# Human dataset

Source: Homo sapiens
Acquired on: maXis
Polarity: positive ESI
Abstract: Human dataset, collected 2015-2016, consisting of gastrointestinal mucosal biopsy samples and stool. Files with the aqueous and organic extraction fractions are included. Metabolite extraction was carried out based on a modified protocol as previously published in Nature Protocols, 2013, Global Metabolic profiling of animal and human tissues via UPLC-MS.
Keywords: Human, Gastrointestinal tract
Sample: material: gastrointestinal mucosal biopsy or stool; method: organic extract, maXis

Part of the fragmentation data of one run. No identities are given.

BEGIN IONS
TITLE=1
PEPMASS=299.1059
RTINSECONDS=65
114.093 324
120.087 135
134.082 126
143.991 131
151.078 999
152.041 315
160.084 193
170.050 248
184.990 158
186.007 119
186.029 158
187.028 216
188.035 133
188.064 128
190.015 140
197.997 120
198.018 188
199.121 136
206.116 144
265.116 136
282.093 163
283.130 184
END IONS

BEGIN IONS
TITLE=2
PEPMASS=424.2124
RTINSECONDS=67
152.040 57
170.050 88
188.061 37
198.045 999
199.048 70
200.049 15
216.055 895
217.057 71
218.056 13
220.045 13
234.066 201
239.067 11
265.123 19
283.134 28
301.143 11
311.128 254
312.131 33
313.130 15
329.138 52
END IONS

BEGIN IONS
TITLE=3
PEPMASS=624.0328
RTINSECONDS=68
269.938 15
289.944 14
291.940 10
311.947 11
329.959 12
331.954 27
351.959 15
373.965 14
391.973 10
393.971 45
413.976 21
415.973 29
455.987 27
475.994 29
477.989 75
540.005 142
541.012 17
558.017 52
622.029 999
624.031 28
END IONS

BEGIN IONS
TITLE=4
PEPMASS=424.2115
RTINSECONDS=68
152.039 69
153.042 12
170.051 63
188.060 48
189.061 11
198.045 999
199.049 73
202.039 12
206.070 27
216.056 737
217.058 55
218.058 22
234.065 219
235.067 21
265.121 17
283.135 19
301.145 12
311.129 208
312.134 18
329.139 43
END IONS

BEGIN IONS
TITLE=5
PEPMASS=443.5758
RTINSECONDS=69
44.983 148
96.084 159
170.029 299
171.030 250
188.036 157
198.048 185
214.019 525
215.025 200
216.027 130
232.028 232
233.030 187
244.062 141
281.096 333
282.099 476
283.097 806
285.093 191
299.107 474
300.109 999
301.110 354
303.101 161
307.118 175
328.103 308
END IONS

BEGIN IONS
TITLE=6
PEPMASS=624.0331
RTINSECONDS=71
267.942 12
269.937 10
289.944 16
290.928 13
311.948 10
331.955 21
333.948 12
351.960 14
353.957 12
393.971 41
413.975 19
415.974 19
455.988 28
457.982 11
475.994 40
477.989 64
478.986 11
540.006 142
541.007 20
558.015 44
622.029 999
624.033 30
END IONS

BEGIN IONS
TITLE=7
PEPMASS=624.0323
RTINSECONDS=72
289.945 14
290.932 10
329.960 13
331.954 20
351.960 16
353.956 13
393.969 44
413.976 31
415.971 35
455.987 34
457.983 11
475.992 37
477.990 60
540.006 136
541.006 22
558.016 44
559.019 10
622.029 999
624.034 32
END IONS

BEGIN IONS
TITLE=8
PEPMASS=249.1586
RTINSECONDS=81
93.070 69
103.058 59
113.967 103
114.963 66
115.963 112
120.082 66
120.973 55
126.986 62
136.075 999
137.078 59
137.884 73
138.978 82
139.016 62
141.003 64
147.070 68
151.987 64
154.089 54
157.022 71
166.102 76
171.060 60
186.037 55
208.006 60
END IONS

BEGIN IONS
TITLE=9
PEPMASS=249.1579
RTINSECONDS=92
63.054 129
87.916 113
112.087 93
113.967 100
114.090 88
115.961 248
130.066 93
131.934 119
133.928 88
136.075 999
141.055 90
151.987 101
180.889 95
183.931 90
184.959 83
185.935 108
188.078 114
205.996 114
208.945 95
211.917 90
225.044 111
238.936 98
END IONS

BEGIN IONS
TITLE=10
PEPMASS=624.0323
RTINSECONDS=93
289.944 12
331.953 17
351.961 14
393.971 29
413.977 21
415.972 23
455.986 28
475.994 32
477.988 52
540.005 111
541.008 18
558.016 42
622.029 999
624.031 24
END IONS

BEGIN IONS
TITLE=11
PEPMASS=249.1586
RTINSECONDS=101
86.916 100
106.069 83
114.018 100
115.962 361
115.986 124
121.972 88
124.084 113
131.000 103
131.975 101
133.067 88
136.075 999
137.077 93
137.089 96
143.014 86
156.042 105
167.916 86
172.937 84
180.980 96
191.956 144
201.865 108
217.923 95
233.149 91
END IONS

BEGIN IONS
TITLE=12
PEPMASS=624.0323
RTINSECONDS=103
269.936 14
287.949 10
289.944 14
331.953 26
351.959 17
393.970 35
413.976 27
415.973 26
455.987 27
457.982 11
475.991 37
477.988 54
540.005 144
541.007 19
558.015 42
622.029 999
624.032 30
END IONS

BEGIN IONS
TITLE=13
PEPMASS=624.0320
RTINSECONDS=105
289.944 14
331.955 22
333.948 11
351.960 17
393.971 43
413.976 22
415.971 23
455.987 41
475.991 40
477.988 56
540.005 135
541.010 24
558.015 48
622.029 999
624.032 27
END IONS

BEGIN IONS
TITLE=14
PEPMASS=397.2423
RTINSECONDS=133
91.056 129
115.959 277
127.994 203
129.105 654
131.084 194
133.968 132
139.941 129
141.102 143
147.114 199
155.040 234
167.210 150
169.100 294
174.137 129
199.109 219
200.135 180
206.030 171
226.156 999
229.922 176
244.168 439
323.210 160
325.186 250
331.218 136
END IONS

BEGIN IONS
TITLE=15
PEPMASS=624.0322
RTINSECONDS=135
290.928 10
331.953 22
351.959 14
393.969 31
413.975 26
415.973 24
455.987 30
475.995 33
477.989 48
540.005 141
541.007 14
558.016 43
622.029 999
624.033 29
END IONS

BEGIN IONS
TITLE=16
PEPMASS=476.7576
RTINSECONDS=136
110.073 999
129.102 350
130.090 433
147.116 237
164.121 242
166.064 861
178.137 216
199.109 291
209.140 497
220.112 224
223.157 323
227.105 413
237.135 847
251.150 243
258.144 436
276.157 308
290.165 252
350.218 215
352.197 218
356.146 285
387.192 237
427.227 216
END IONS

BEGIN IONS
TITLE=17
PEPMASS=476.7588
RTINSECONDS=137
110.073 984
129.101 256
130.089 661
147.114 303
153.105 236
166.061 792
181.099 318
199.110 381
209.139 310
220.108 570
223.155 321
227.104 708
237.135 999
240.136 234
251.153 621
258.145 429
276.158 343
290.167 258
350.223 278
352.196 412
356.142 300
405.201 272
END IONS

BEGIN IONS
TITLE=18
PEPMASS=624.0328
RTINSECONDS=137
289.944 16
290.931 12
311.947 13
331.953 19
351.958 18
353.956 11
393.971 37
413.976 27
415.972 27
455.987 37
475.992 34
477.989 61
540.005 145
541.011 16
558.014 56
622.028 999
624.031 33
END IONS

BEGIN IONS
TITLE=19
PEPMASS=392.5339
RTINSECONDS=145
110.072 424
119.051 609
120.085 632
129.104 776
130.084 477
130.106 435
136.078 999
139.091 416
146.064 462
147.045 538
159.096 530
181.096 356
184.108 594
189.072 314
216.065 314
244.168 674
256.145 363
284.140 526
309.146 522
310.985 310
349.163 310
377.132 329
END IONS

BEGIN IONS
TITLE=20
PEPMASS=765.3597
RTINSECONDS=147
110.071 967
164.118 261
175.118 696
181.106 300
182.112 214
192.076 211
209.100 456
210.108 211
258.106 248
266.120 322
287.127 182
337.193 612
365.188 652
366.193 201
408.228 342
436.228 582
493.247 193
651.797 346
652.305 200
687.322 206
745.369 446
765.357 999
END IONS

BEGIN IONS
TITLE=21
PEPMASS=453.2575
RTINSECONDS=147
110.071 999
120.079 319
136.076 604
156.075 493
157.075 271
175.122 324
181.080 271
185.090 276
185.162 351
226.118 564
227.107 400
239.123 402
240.096 286
243.140 491
257.127 311
270.166 271
323.165 299
341.152 387
342.172 392
347.182 306
347.682 329
450.232 273
END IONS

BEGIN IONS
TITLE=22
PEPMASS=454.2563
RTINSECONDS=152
99.071 131
120.082 243
129.104 262
136.078 999
154.100 150
155.082 232
158.094 172
159.080 245
171.115 175
175.124 267
185.109 139
187.157 130
208.119 168
228.148 136
239.156 136
240.133 164
251.101 147
258.144 147
271.172 139
337.201 134
445.236 128
451.264 193
END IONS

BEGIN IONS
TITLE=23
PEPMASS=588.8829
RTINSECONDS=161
126.059 154
129.106 299
147.119 312
167.119 179
169.139 999
183.155 147
197.134 568
211.149 264
260.202 226
294.185 135
298.183 135
304.681 161
325.194 457
422.248 196
424.263 189
470.344 353
471.348 145
521.316 258
539.349 916
539.847 302
540.351 354
557.374 134
END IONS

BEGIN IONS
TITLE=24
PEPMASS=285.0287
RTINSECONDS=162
70.074 10
92.053 215
93.057 12
108.049 948
109.051 72
130.021 167
131.023 16
132.018 49
156.016 999
157.020 76
158.012 61
184.079 25
191.968 18
219.049 21
221.047 10
285.025 20
END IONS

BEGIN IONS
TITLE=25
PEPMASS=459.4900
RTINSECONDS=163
110.076 999
120.084 688
129.107 237
130.072 149
130.091 316
136.080 897
138.071 147
147.120 180
166.066 243
174.097 188
183.119 176
192.108 200
195.093 173
201.130 165
207.131 213
235.124 376
237.129 463
238.132 152
282.125 172
283.151 189
285.142 224
400.169 216
END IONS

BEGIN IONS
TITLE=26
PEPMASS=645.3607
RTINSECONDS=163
120.086 325
155.087 386
156.015 685
157.022 262
169.104 265
169.141 365
197.135 324
217.139 999
242.120 765
245.132 517
262.157 434
268.139 244
285.028 646
316.173 389
329.164 340
341.165 408
361.196 335
387.210 277
415.759 280
442.223 282
460.226 484
573.332 249
END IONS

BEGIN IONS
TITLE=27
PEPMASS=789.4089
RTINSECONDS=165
173.126 25
174.058 26
175.116 139
214.113 28
229.126 31
246.153 27
285.015 27
287.137 118
300.161 43
317.189 27
356.157 58
357.156 32
358.156 24
374.165 72
375.170 40
399.226 31
455.220 93
456.223 41
457.218 26
473.230 24
645.828 24
789.409 999
END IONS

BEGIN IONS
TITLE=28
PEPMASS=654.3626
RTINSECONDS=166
120.075 186
129.100 284
130.084 255
147.108 350
156.008 194
169.129 221
183.143 368
197.124 201
203.115 538
260.189 356
285.013 266
287.002 260
294.170 258
369.174 182
394.227 173
422.223 310
539.312 999
539.812 724
540.317 218
557.341 183
590.306 209
608.316 295
END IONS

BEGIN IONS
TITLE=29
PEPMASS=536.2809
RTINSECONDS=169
104.055 157
120.082 484
129.104 111
130.087 87
132.082 99
147.115 123
171.114 101
181.098 150
199.109 107
206.101 486
207.108 98
230.151 86
233.166 148
248.161 256
251.122 999
252.124 150
261.161 85
279.118 259
282.145 140
349.207 122
446.261 459
447.263 112
END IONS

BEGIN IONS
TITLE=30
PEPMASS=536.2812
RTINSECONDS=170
104.055 205
120.082 999
129.105 133
130.066 143
130.086 211
147.114 209
181.098 193
199.110 194
206.101 475
207.110 164
230.152 125
233.164 214
248.161 351
251.122 970
252.125 195
279.118 253
282.147 201
349.208 166
359.191 116
428.248 147
446.259 736
447.264 201
END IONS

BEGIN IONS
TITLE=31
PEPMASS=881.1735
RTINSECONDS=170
129.105 923
155.119 352
157.100 536
169.097 639
228.134 517
260.197 436
270.144 528
283.141 999
355.162 781
356.194 484
375.224 335
531.823 448
567.341 362
567.849 454
608.858 947
609.358 607
625.377 417
654.361 832
654.866 415
658.391 471
684.431 337
685.443 329
END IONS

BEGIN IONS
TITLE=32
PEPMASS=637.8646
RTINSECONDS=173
120.082 139
130.064 142
136.078 185
171.154 149
175.120 110
185.168 174
199.181 696
213.162 113
227.176 999
228.178 259
230.112 154
256.146 135
263.138 147
284.140 138
312.229 153
326.243 344
327.250 110
344.183 190
360.200 124
367.175 165
385.191 110
489.303 110
END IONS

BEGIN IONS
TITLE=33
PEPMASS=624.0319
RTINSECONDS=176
290.928 15
331.954 21
351.961 17
393.970 39
413.977 29
415.970 21
455.987 26
475.992 30
477.988 55
478.986 12
540.004 133
541.007 20
558.016 44
622.028 999
624.033 23
END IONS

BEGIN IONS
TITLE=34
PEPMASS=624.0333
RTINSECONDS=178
289.943 18
291.937 11
311.947 11
329.955 11
331.955 28
351.961 20
393.971 37
413.976 23
415.971 22
455.987 27
457.983 12
475.992 36
477.989 55
478.987 11
540.005 155
541.008 15
558.016 41
622.029 999
624.033 41
END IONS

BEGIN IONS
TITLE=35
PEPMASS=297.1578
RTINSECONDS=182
97.098 75
105.068 184
106.070 82
114.088 812
129.103 66
130.060 66
133.061 999
134.069 126
139.074 86
165.085 141
171.030 65
179.990 105
183.060 287
183.111 69
198.000 103
201.001 75
207.986 235
208.983 86
210.051 80
225.991 66
237.994 337
243.084 78
END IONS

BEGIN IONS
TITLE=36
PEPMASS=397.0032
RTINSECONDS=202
92.068 78
115.963 131
130.019 93
139.009 108
143.062 120
168.056 93
169.064 235
171.075 81
175.039 79
183.090 79
204.033 992
205.041 167
206.032 373
220.027 999
220.077 81
221.032 116
222.024 303
223.027 78
229.066 76
267.995 235
269.001 80
395.264 77
END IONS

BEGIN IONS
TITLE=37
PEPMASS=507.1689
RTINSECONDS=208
105.070 196
133.066 999
189.024 889
207.033 800
208.038 84
210.144 97
225.044 922
226.047 95
243.054 596
282.070 318
283.076 130
284.087 91
314.059 144
315.069 86
328.074 167
339.092 208
354.054 88
357.102 290
372.068 154
373.074 112
375.110 418
376.113 114
END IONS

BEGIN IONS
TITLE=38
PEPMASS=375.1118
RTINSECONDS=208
105.070 169
111.082 138
133.066 999
134.071 126
145.033 115
146.035 140
149.064 127
152.991 117
159.012 115
166.073 112
181.089 112
189.025 222
195.140 155
196.142 120
198.087 127
207.034 468
208.038 110
225.046 455
226.053 117
243.052 186
261.121 141
295.199 140
END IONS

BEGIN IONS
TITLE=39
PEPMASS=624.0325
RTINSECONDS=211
287.945 12
289.944 12
331.953 19
351.961 20
393.970 38
413.978 25
415.973 18
455.988 33
457.981 11
475.992 33
477.988 52
478.990 11
540.006 129
541.008 15
558.015 53
559.020 11
622.029 999
624.031 25
END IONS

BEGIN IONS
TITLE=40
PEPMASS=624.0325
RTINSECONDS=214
125.993 14
245.937 15
247.934 11
289.944 12
291.939 12
309.953 12
331.953 25
351.961 19
352.944 13
393.971 43
395.966 12
413.978 23
415.973 25
455.987 30
457.982 15
475.994 35
477.989 53
540.006 143
541.007 24
558.016 49
622.028 999
624.031 22
END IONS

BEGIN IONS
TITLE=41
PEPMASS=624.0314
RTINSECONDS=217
289.944 11
309.949 11
331.952 22
351.962 12
393.971 31
413.975 25
415.973 29
455.988 30
475.990 35
477.989 52
540.004 142
541.007 19
558.015 49
622.029 999
624.030 30
END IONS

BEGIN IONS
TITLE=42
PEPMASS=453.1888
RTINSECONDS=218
86.919 126
113.002 138
123.081 231
145.052 130
169.045 142
183.058 160
191.111 173
205.087 132
209.083 144
212.100 134
222.003 130
231.997 148
240.166 130
247.079 134
261.114 130
263.087 132
269.030 132
269.157 136
313.282 130
353.033 140
433.215 234
453.191 999
END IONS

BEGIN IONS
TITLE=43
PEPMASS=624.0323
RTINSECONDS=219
125.993 11
269.940 10
289.944 12
290.928 10
331.955 21
351.960 14
393.971 29
395.967 15
413.979 21
415.974 21
455.988 25
475.993 38
477.988 46
540.004 154
541.007 18
558.016 51
622.029 999
624.033 30
END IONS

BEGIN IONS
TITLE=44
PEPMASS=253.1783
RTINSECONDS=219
89.985 65
93.077 79
95.019 63
97.998 71
107.023 83
119.087 91
133.970 68
135.120 70
139.006 96
139.081 76
147.077 63
151.116 63
152.055 67
152.946 72
159.081 68
161.010 73
161.103 72
188.029 76
190.030 74
193.097 67
225.038 63
253.178 999
END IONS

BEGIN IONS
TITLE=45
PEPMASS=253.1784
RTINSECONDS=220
91.056 91
98.986 69
99.986 93
107.093 85
116.001 76
116.106 80
117.961 124
118.981 78
121.103 95
135.076 68
139.081 78
152.950 83
159.011 76
183.074 74
184.927 75
188.035 70
189.896 68
193.969 68
195.105 116
208.078 83
210.064 71
253.178 999
END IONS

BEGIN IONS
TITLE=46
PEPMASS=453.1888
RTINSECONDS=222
96.997 77
123.043 102
144.992 75
149.063 90
156.084 75
179.004 79
179.074 97
192.093 87
195.027 77
221.117 91
227.103 76
250.018 88
251.123 76
254.083 98
267.116 141
296.169 85
297.063 84
298.985 102
341.112 77
367.217 79
367.795 110
453.186 999
END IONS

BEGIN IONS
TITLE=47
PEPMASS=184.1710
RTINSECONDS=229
92.062 54
96.085 60
97.084 43
97.969 47
99.102 54
99.855 47
100.936 79
101.952 143
105.936 47
110.100 57
114.093 487
115.097 56
116.975 56
127.901 47
128.939 47
128.969 44
139.065 52
149.031 66
156.181 59
166.161 95
182.164 61
184.171 999
END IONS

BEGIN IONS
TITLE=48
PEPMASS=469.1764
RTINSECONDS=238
133.064 781
151.943 104
163.077 149
164.071 116
165.053 101
173.077 97
175.068 108
181.023 126
189.017 140
191.067 104
191.135 98
267.125 142
277.138 150
283.037 104
311.112 116
319.110 359
320.112 142
325.335 105
328.188 184
329.124 133
426.269 140
469.176 999
END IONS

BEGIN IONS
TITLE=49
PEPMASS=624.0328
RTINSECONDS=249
269.939 11
289.943 11
329.957 12
331.954 15
351.960 14
352.945 10
393.970 30
395.965 14
413.978 28
415.972 22
455.987 31
457.982 10
475.994 30
477.990 50
540.006 122
541.006 28
558.015 38
559.015 12
622.029 999
624.033 25
END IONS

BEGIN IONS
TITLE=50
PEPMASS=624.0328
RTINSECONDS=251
269.936 13
289.944 15
290.925 13
331.952 13
351.958 14
393.971 24
413.976 25
415.974 19
455.987 32
457.981 11
475.993 39
477.990 63
540.006 127
541.008 22
558.017 59
622.029 999
624.033 35
END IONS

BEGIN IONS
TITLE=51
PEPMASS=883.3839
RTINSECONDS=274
123.041 104
133.067 99
163.019 102
179.075 104
184.116 99
232.145 96
257.121 102
332.967 101
341.301 237
378.325 116
419.180 102
434.022 99
439.943 116
453.187 999
454.194 243
455.194 155
461.997 107
469.143 96
535.869 102
576.960 96
606.179 110
714.219 97
END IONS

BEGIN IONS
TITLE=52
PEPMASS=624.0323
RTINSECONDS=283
269.937 16
287.947 11
289.943 20
290.925 14
331.955 31
351.960 15
373.965 11
393.969 31
413.977 29
415.974 22
455.988 32
457.983 11
475.994 29
477.989 65
540.005 117
541.010 18
558.016 43
559.016 12
622.029 999
624.031 23
END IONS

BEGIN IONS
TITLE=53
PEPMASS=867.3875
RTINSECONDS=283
204.108 81
237.148 88
264.271 81
289.188 84
299.198 90
338.072 87
378.175 93
383.057 82
435.179 111
437.191 999
438.197 315
439.203 88
453.186 381
454.189 251
470.712 104
487.027 85
504.338 92
551.295 87
569.307 97
604.534 85
605.547 120
705.982 97
END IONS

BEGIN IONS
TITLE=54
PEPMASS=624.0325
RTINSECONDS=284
287.949 10
289.944 16
290.927 15
331.956 16
351.960 14
393.970 31
413.975 23
415.973 23
455.987 33
475.993 46
477.988 59
540.005 145
541.010 22
558.015 41
622.029 999
624.031 29
END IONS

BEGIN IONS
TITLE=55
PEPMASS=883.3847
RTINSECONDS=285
173.093 64
203.112 58
265.073 56
271.088 56
275.115 63
283.019 69
343.197 61
382.470 71
403.251 58
453.136 63
453.188 999
453.235 107
454.194 320
496.004 56
510.721 56
513.767 67
523.169 62
534.035 67
562.692 56
649.840 61
654.012 66
688.118 64
END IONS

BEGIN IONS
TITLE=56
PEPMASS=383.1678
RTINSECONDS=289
81.952 118
111.083 114
112.991 176
121.064 176
137.057 125
155.142 114
156.987 125
175.018 999
179.072 130
207.031 147
225.047 167
231.079 159
233.124 113
244.060 135
244.809 120
275.067 184
297.183 121
317.064 123
323.167 154
331.130 403
331.226 190
381.255 155
END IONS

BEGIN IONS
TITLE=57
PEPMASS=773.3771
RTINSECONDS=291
175.017 80
227.047 16
231.078 60
275.068 50
331.131 999
332.134 158
333.136 18
387.193 701
388.196 157
389.199 25
END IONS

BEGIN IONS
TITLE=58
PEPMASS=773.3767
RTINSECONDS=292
63.912 10
119.090 12
175.017 108
176.020 16
181.026 15
227.046 16
231.079 70
275.070 71
276.072 16
331.131 999
331.741 11
332.134 172
333.135 25
383.162 10
387.193 692
388.199 147
389.197 25
409.176 22
437.194 12
END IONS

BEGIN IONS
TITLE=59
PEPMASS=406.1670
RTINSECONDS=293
48.078 58
125.980 61
134.074 59
147.115 124
175.016 879
176.022 170
199.017 64
227.048 125
231.080 179
275.069 318
276.067 69
300.988 64
327.182 64
331.130 999
332.133 279
333.132 87
341.259 64
342.071 59
359.239 77
387.197 243
388.198 77
399.690 59
END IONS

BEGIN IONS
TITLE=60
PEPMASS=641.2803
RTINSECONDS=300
119.084 428
120.089 189
166.039 583
167.039 210
175.043 196
178.056 198
185.014 166
212.851 168
233.075 735
235.065 146
236.088 216
243.081 187
251.058 175
289.172 175
300.059 146
300.111 999
319.083 264
367.147 400
367.651 301
434.183 278
437.189 339
438.195 305
END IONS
